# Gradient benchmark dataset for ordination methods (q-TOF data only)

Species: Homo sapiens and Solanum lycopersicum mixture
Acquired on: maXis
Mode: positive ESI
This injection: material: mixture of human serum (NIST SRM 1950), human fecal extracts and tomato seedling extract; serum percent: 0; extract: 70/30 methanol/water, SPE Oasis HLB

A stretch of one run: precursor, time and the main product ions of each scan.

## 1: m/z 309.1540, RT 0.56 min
275.0911	999
181.0496	894
225.0754	654
231.0663	362
260.0690	240
276.0931	134
129.0251	114
226.0774	87
242.0564	79
220.0385	74
173.0500	72
182.0515	71
214.0617	68
232.0704	68
169.0511	63
204.0394	62
124.0790	61
187.0379	56
153.0594	54
202.1101	52
151.0384	49
263.0730	48
134.0552	48
129.1048	47
104.1063	45
261.0754	44
165.0497	44
161.0587	43

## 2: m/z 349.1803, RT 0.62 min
123.0771	999
247.0576	565
177.0166	318
227.0161	311
301.1227	295
347.1643	277
243.0161	272
162.0945	267
208.0989	264
253.1556	262
271.0542	262
181.0479	259
211.0827	239
255.0204	239
227.0518	234
132.0858	231
107.0464	213
176.0716	213
130.0621	208
124.0849	205
131.0872	205
290.1366	205
213.1042	198

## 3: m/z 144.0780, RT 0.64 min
144.0778	999
115.0520	975
117.0570	750
91.0526	438
142.0649	328
116.0558	247
128.0570	233
127.0518	232
89.0370	196
102.0426	119
129.0531	110
118.0649	99
128.0406	82
103.0537	82
129.0328	74
90.0416	66
121.0735	57

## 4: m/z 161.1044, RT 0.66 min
144.0794	999
143.0718	682
115.0532	373
145.0829	182
117.0594	170
155.0586	105
91.0532	95
142.0634	77
103.0527	58
116.0606	58
127.0525	53
128.0522	48
118.0620	40
129.0549	28
146.0623	24

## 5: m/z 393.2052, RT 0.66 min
393.2086	999
223.0615	310
153.0162	145
247.0581	71
224.0634	64
144.0824	63
139.0406	61
327.1656	40
195.1113	36
119.0442	34
179.0336	33
287.0526	31
154.0182	30
173.0721	30
197.1081	28
309.1469	28
166.0607	28
207.0647	28
149.0199	26
243.0627	26
216.1324	26
248.0633	23
199.0779	23
274.1454	23
270.0845	22
81.0323	22
86.0930	21
251.0677	21

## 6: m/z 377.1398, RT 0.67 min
243.0875	999
377.1438	351
172.0871	266
216.0759	189
244.0930	161
144.0814	101
200.0788	91
355.1911	73
359.1392	64
218.0914	60
173.0938	50
91.0530	49
217.0881	44
233.1208	44
245.0912	44
335.1671	41
268.1006	39
337.1948	39
133.9653	37
210.0901	37
115.9569	36
190.0961	36
311.9530	35
375.2017	34
117.0543	33
189.0004	33
198.0663	33
207.0259	32

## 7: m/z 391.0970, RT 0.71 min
223.0600	999
153.0175	482
139.0373	163
179.0318	106
224.0644	103
303.0508	93
149.0239	82
275.0606	74
329.1855	73
212.9861	72
145.0523	68
128.0419	66
287.0540	64
209.0425	63
194.9729	61
319.1230	54
222.0487	54
266.1493	54
263.0919	49
269.9368	48
123.0355	48
191.0655	47
153.0559	47
123.1130	46
197.9655	45
219.0606	45
210.0532	45
327.1605	45

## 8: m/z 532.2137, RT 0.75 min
473.1463	999
474.1480	305
275.0936	198
265.0851	130
293.0793	128
231.0614	103
275.0595	94
319.0745	86
326.1060	74
266.0899	72
323.0935	64
325.1077	54
342.1106	52
340.0957	51
257.0454	50
100.9920	47
458.1169	47
476.1363	47
137.0628	46
325.0854	45
178.0782	44
260.1182	42
232.0630	42
261.0777	42
357.1327	42
205.1094	40
444.0979	39
244.1140	38

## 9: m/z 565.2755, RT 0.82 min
565.2829	999
147.0435	203
287.0551	115
119.0473	100
139.0376	88
255.0669	84
189.0535	83
257.0423	82
273.0741	80
107.0476	79
227.0713	68
275.0574	61
233.0453	61
167.0337	60
151.0390	58
231.0644	57
123.0425	55
243.0657	51
393.0995	51
245.0840	49
165.0560	44
179.0339	44
274.0801	39
285.0822	38
291.0860	36
191.0348	32
161.0589	31
148.0466	31

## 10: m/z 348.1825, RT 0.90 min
222.1108	999
123.0426	636
202.1085	216
165.0523	201
293.1833	197
223.1120	109
221.1240	99
183.0853	76
216.1297	75
160.0764	65
153.1124	59
233.0696	58
143.0813	56
227.1061	55
280.9455	55
274.1565	54
310.2068	53

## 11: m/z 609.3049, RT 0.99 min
609.3085	999
303.0517	501
304.0508	54
163.0464	30
311.1953	30
149.0636	27

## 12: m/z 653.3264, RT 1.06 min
653.3351	999
147.0640	50
